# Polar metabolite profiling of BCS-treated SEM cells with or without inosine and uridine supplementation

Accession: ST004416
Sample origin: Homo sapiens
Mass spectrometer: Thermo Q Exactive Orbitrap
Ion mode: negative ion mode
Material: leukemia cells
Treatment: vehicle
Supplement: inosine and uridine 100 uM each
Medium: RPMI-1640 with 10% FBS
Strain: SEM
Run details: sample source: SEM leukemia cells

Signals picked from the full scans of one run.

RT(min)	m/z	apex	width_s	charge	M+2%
8.71	503.054	4.5e7	16	1	7
8.71	153.998	3.0e7	17	-	-
8.71	304.061	2.3e7	15	1	6
8.71	307.065	4.8e6	15	1	5
8.73	506.058	9.5e6	14	1	-
8.73	135.031	4.8e6	7	-	-
8.79	132.032	2.4e6	16	-	-
8.81	374.042	4.2e6	31	-	-
8.81	94.981	3.6e6	23	-	-
8.81	171.008	3.4e6	14	-	-
8.81	347.040	1.7e6	21	1	-
8.87	435.078	1.0e7	16	1	4
8.87	461.074	1.8e6	29	1	-
8.89	375.038	1.5e7	29	1	3
8.89	75.009	8.2e6	13	-	-
8.98	393.048	6.8e6	36	1	-
9.00	392.052	1.8e6	36	-	-
9.02	87.009	7.9e6	8	-	-
9.12	606.075	2.1e7	15	1	6
9.12	302.534	4.0e6	14	2	-
9.12	426.022	3.4e6	24	1	-
9.12	85.029	3.0e6	7	-	-
9.14	339.057	6.8e6	17	1	3
9.14	117.021	3.5e6	31	1	-
9.17	83.014	1.9e6	5	-	-
9.19	385.062	1.6e7	25	1	4
9.19	115.005	5.6e6	9	-	-
9.19	426.955	4.0e6	23	-	-
9.21	85.029	5.2e6	7	-	-
9.23	130.024	4.2e6	9	1	-
9.27	87.009	3.2e7	10	1	-
9.27	341.073	4.0e6	31	1	-
9.27	443.014	1.6e6	17	1	-
9.29	409.043	5.2e7	22	1	4
9.29	427.054	3.5e7	21	1	4
9.29	391.033	2.3e7	24	1	3
9.29	383.047	1.4e7	16	1	3
9.29	408.047	1.3e7	21	-	-
9.29	426.057	7.9e6	21	-	-
9.29	390.036	6.4e6	25	-	-
9.31	191.021	1.3e8	22	1	2
9.31	209.031	4.7e7	20	1	2
9.31	401.057	2.0e7	16	1	4
9.31	419.068	1.6e7	16	1	4
9.31	165.042	1.1e7	23	1	2
9.31	83.014	3.4e6	9	-	-
9.31	71.014	2.4e6	12	1	-
9.31	89.024	2.0e6	52	-	-
9.33	147.031	1.1e8	23	1	1
9.33	129.021	8.5e7	24	1	-
9.33	111.010	1.6e7	25	1	1
9.33	99.009	1.0e7	22	1	-
9.33	85.029	6.8e6	16	1	2
9.37	101.025	8.3e6	15	1	-
9.37	75.009	7.8e6	5	-	-
9.37	71.014	2.2e6	7	-	-
9.42	135.031	7.8e6	8	-	-
9.42	145.016	6.1e6	48	1	-
9.44	277.943	1.3e7	16	-	-
9.44	105.020	4.3e6	8	-	-
9.50	163.026	2.3e7	16	1	1
9.50	207.015	2.3e7	16	1	-
9.50	425.038	1.6e7	20	1	-
9.50	407.028	1.5e7	19	1	-
9.50	105.020	4.4e6	8	-	-
9.50	424.042	4.1e6	19	-	-
9.52	75.009	1.3e7	17	-	-
9.52	406.031	3.7e6	20	-	-
9.60	127.005	2.6e6	23	-	-
9.75	395.027	4.9e6	15	-	-
9.77	115.005	5.1e6	16	1	-
9.79	105.020	9.8e6	17	1	-
9.79	377.017	5.0e6	14	1	2
9.79	351.038	2.7e6	13	1	4
9.81	133.016	3.5e7	13	1	1
9.81	349.022	5.1e6	16	-	-
9.81	319.012	3.5e6	10	1	-
9.81	333.027	2.8e6	13	1	-
9.81	363.001	2.4e6	10	1	4
9.81	177.005	2.1e6	15	1	-
9.83	361.022	3.8e6	10	1	-
9.83	317.032	1.7e6	10	-	-
9.85	179.057	2.1e7	17	1	1
9.87	94.981	3.9e6	82	-	-
9.95	393.012	9.6e6	17	1	3
9.95	392.016	2.4e6	17	-	-
9.99	170.995	2.2e6	14	1	-
10.06	137.035	4.2e6	6	-	-
10.08	423.022	2.2e8	36	1	-
10.08	422.026	5.5e7	36	-	-
10.08	135.034	5.9e6	5	-	-
10.08	437.019	3.6e6	17	1	5
10.08	135.037	3.0e6	5	-	-
10.12	135.031	4.6e8	20	1	1
10.12	207.015	1.1e8	19	1	2
10.14	415.037	4.2e6	17	1	-
10.14	423.052	1.7e6	29	-	-
10.16	136.034	2.1e7	20	-	-
10.16	565.049	9.9e6	15	1	4
10.18	135.037	3.5e6	20	-	-
